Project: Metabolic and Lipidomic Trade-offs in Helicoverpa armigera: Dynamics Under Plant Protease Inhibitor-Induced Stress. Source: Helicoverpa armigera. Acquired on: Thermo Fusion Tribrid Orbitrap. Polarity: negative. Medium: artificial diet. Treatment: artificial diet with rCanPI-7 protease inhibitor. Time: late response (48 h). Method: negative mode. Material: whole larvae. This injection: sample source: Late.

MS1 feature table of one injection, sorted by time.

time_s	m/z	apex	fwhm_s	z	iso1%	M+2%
836	980.6180	1.7e4	20	1	50	-
836	754.6933	1.6e4	14	1	47	-
836	492.8205	1.4e4	51	-	-	-
836	428.9613	1.1e4	48	-	-	-
836	992.8042	1.1e4	11	1	52	-
838	722.6665	2.6e4	12	1	59	-
838	1023.6316	1.3e4	27	1	38	-
839	420.2503	1.2e4	136	-	-	-
841	833.6753	4.5e4	22	1	59	-
841	299.9189	1.7e4	101	-	-	-
841	875.6853	1.2e4	15	1	46	-
841	1158.6029	1.0e4	26	-	-	-
843	954.6410	4.4e4	22	1	58	19
843	1022.6285	2.2e4	21	-	-	-
843	439.8881	1.2e4	79	-	-	-
843	1091.6186	9.4e3	22	-	-	-
845	766.6929	1.3e4	14	1	52	-
845	478.9440	1.0e4	43	-	-	-
848	724.6824	2.1e4	12	1	49	-
848	768.7087	1.8e4	15	1	55	-
848	736.6821	1.5e4	10	1	43	-
849	385.9385	4.0e4	70	1	42	-
849	901.6620	1.4e4	19	-	-	-
849	1132.6800	1.3e4	9	1	61	-
849	332.9216	1.3e4	70	-	-	-
849	394.9709	1.2e4	61	-	-	-
849	846.7555	1.2e4	15	1	49	-
849	820.7391	9.7e3	9	-	-	-
850	317.9510	3.7e4	73	-	-	-
850	469.9126	3.2e4	69	-	-	-
850	298.8871	3.2e4	56	-	-	-
850	366.8745	2.9e4	58	-	-	-
850	783.7081	2.0e4	12	-	-	-
850	228.9027	1.9e4	51	-	-	-
850	391.8964	1.5e4	59	-	-	-
850	527.8711	1.4e4	58	-	-	-
850	1090.6154	1.3e4	22	-	-	-
850	424.8331	1.1e4	31	-	-	-
850	286.8613	1.0e4	25	-	-	-
850	342.9690	9.7e3	62	-	-	-
852	500.8523	6.3e4	56	-	-	-
852	568.8398	5.5e4	58	1	12	62
852	296.8900	4.5e4	61	-	-	-
852	502.8493	3.9e4	54	1	10	15
852	240.9285	3.2e4	65	-	-	-
852	401.9251	3.2e4	63	-	-	-
852	333.9378	3.1e4	66	-	-	-
852	367.9063	2.3e4	93	-	-	-
852	579.8719	2.1e4	9	-	-	-
852	459.8839	1.8e4	58	-	-	-
852	560.8079	1.5e4	10	-	-	-
852	435.8936	1.5e4	69	-	-	-
852	626.7984	1.4e4	10	-	-	-
852	490.8233	1.4e4	15	-	-	-
852	458.8678	1.2e4	67	-	-	-
852	628.7955	1.2e4	12	-	-	-
852	371.9007	1.2e4	89	-	-	-
852	673.8748	1.1e4	12	-	-	-
852	288.8584	9.5e3	31	-	-	-
854	432.8648	6.1e4	54	1	10	65
854	738.6976	1.4e4	14	-	-	-
854	323.9090	1.3e4	47	-	-	-
854	872.7706	1.3e4	6	-	-	-
854	230.8997	1.1e4	56	-	-	-
854	362.1665	1.0e4	81	-	-	-
854	462.9586	9.9e3	65	-	-	-
854	497.1380	9.4e3	61	-	-	-
855	238.9315	9.6e4	63	-	-	-
855	364.8774	5.1e4	58	-	-	-
855	429.1503	1.3e4	69	-	-	-
855	422.8361	1.3e4	29	-	-	-
857	265.9505	2.1e4	57	-	-	-
857	249.9637	1.7e4	67	-	-	-
857	318.9517	1.5e4	69	-	-	-
857	410.9566	1.0e4	59	-	-	-
857	360.9739	9.4e3	68	-	-	-
857	367.0514	9.2e3	42	-	-	-
858	750.6975	1.7e4	8	-	-	-
860	299.0989	4.6e4	138	-	-	-
862	891.7111	1.1e4	7	-	-	-
866	257.0518	2.8e4	82	-	-	-
866	752.7141	1.2e4	11	1	56	-
867	345.1041	3.6e4	70	1	15	-
868	811.7406	1.1e4	9	1	51	-
869	308.9163	2.0e4	8	-	-	-
871	306.9193	7.1e4	7	-	-	-
871	520.9104	4.9e4	7	1	10	-
871	442.8941	3.8e4	6	-	-	-
871	376.9038	1.7e4	4	-	-	-
871	510.8817	1.3e4	5	-	-	-
871	333.9382	9.3e3	5	-	-	-
871	374.9066	5.0e4	6	-	-	-
871	588.8979	2.6e4	6	-	-	-
871	303.0572	1.7e4	69	-	-	-
871	444.8912	1.2e4	6	-	-	-
871	296.8904	1.1e4	5	-	-	-
879	919.7435	1.8e4	12	-	-	-
879	726.5449	1.3e4	4	1	72	-
879	925.7507	1.1e4	9	1	68	-
880	742.5404	1.9e4	3	1	46	-
880	831.5959	1.6e4	5	-	-	-
880	740.5246	1.2e4	4	1	56	-
880	738.5086	1.2e4	4	1	36	-
881	920.7467	1.2e4	12	1	35	-
885	933.7590	9.3e3	6	1	57	-
887	455.1021	1.4e4	8	-	-	-
891	947.7747	4.8e4	13	-	-	-
893	948.7781	3.0e4	14	-	-	-
898	931.7803	1.6e4	10	1	75	-
900	961.7907	1.2e4	9	-	-	-
901	888.6709	1.7e4	10	-	-	-
902	455.1024	1.1e4	6	-	-	-
904	975.8062	7.1e4	12	1	63	22
910	989.8218	1.9e4	15	1	53	27
915	959.8113	2.2e4	12	1	65	25
917	1003.8375	2.8e4	12	-	-	-
919	889.6742	1.0e4	14	-	-	-
920	1004.8411	2.0e4	13	-	-	-
920	1017.8534	1.1e4	15	1	96	36
927	987.8426	1.2e4	12	1	68	-
934	914.6868	4.6e4	45	1	70	-
934	257.0522	2.2e4	68	-	-	-
934	983.6776	9.9e3	35	-	-	-
936	338.1978	5.6e4	82	-	-	-
936	341.1462	1.5e4	69	-	-	-
936	326.9845	1.1e4	149	-	-	-
936	312.9733	9.7e3	65	-	-	-
938	982.6743	1.8e4	32	-	-	-
938	367.0522	9.7e3	38	-	-	-
942	342.9700	1.3e4	127	-	-	-
947	230.9004	1.8e4	118	-	-	-
947	253.1451	1.6e4	128	-	-	-
952	361.1640	4.4e4	135	-	-	-
952	228.9034	3.2e4	114	-	-	-
952	482.7931	1.2e4	39	-	-	-
952	255.1606	1.0e4	113	-	-	-
954	296.8909	7.2e4	121	-	-	-
954	409.3122	2.1e4	120	-	-	-
954	339.2009	1.9e4	118	-	-	-
954	286.8622	1.8e4	94	-	-	-
954	268.9834	1.0e4	85	-	-	-
954	426.8314	9.8e3	79	-	-	-
956	364.8785	8.5e4	116	1	5	-
956	422.8375	3.0e4	99	-	-	-
956	356.8468	1.9e4	78	-	-	-
956	354.8497	1.8e4	81	-	-	-
956	257.1763	1.3e4	160	-	-	-
956	449.8564	1.2e4	101	-	-	-
957	288.8593	1.5e4	110	-	-	-
961	368.8726	1.1e4	87	-	-	-
963	323.9099	2.0e4	120	-	-	-
963	519.8412	1.0e4	99	-	-	-
963	310.1746	9.9e3	48	-	-	-
964	298.2474	1.3e4	154	-	-	-
966	550.7810	1.5e4	95	-	-	-
966	436.8602	1.4e4	111	-	-	-
966	255.9224	1.1e4	101	-	-	-
968	366.8756	6.0e4	112	-	-	-
968	490.8251	4.0e4	107	-	-	-
968	325.1850	2.1e4	119	-	-	-
968	822.7319	1.5e4	88	-	-	-
968	548.7839	1.5e4	96	-	-	-
968	311.2025	1.3e4	107	-	-	-
968	393.8947	1.2e4	89	-	-	-
968	552.7779	9.9e3	49	-	-	-
970	377.2737	5.4e4	131	-	-	-
970	298.8880	4.9e4	121	-	-	-
970	558.8128	4.7e4	107	-	-	-
970	572.8350	1.8e4	109	-	-	-
970	1036.7237	1.3e4	86	-	-	-
970	296.2317	1.2e4	151	-	-	-
970	820.7348	1.2e4	89	-	-	-
970	480.7960	1.0e4	62	-	-	-
972	762.7759	4.8e4	104	-	-	-
972	581.5280	3.7e4	110	-	-	-
972	898.7513	3.1e4	100	-	-	-
972	424.8345	2.6e4	101	-	-	-
972	684.7593	1.7e4	84	-	-	-
972	494.8190	1.3e4	104	-	-	-
972	888.7222	9.7e3	41	-	-	-
972	582.8828	9.3e3	50	-	-	-
973	308.9169	9.8e4	135	-	-	-
973	491.3608	2.3e4	108	-	-	-
973	610.5628	2.1e4	104	-	-	-
973	378.9190	1.5e4	92	-	-	-
975	618.7687	2.0e4	91	-	-	-
975	686.7565	2.0e4	98	-	-	-
975	752.7469	1.4e4	91	-	-	-
977	434.8633	7.8e4	115	-	-	-
977	492.8221	3.9e4	108	-	-	-
977	379.2695	3.1e4	126	-	-	-
977	562.8066	1.8e4	106	-	-	-
977	410.9580	1.5e4	122	-	-	-
979	375.9108	2.2e4	134	-	-	-
979	265.1486	2.1e4	107	-	-	-
979	529.8698	1.6e4	109	-	-	-
979	698.7821	1.6e4	102	-	-	-
979	598.9358	1.5e4	123	-	-	-
979	587.8288	1.1e4	90	-	-	-
979	688.7536	1.0e4	88	-	-	-
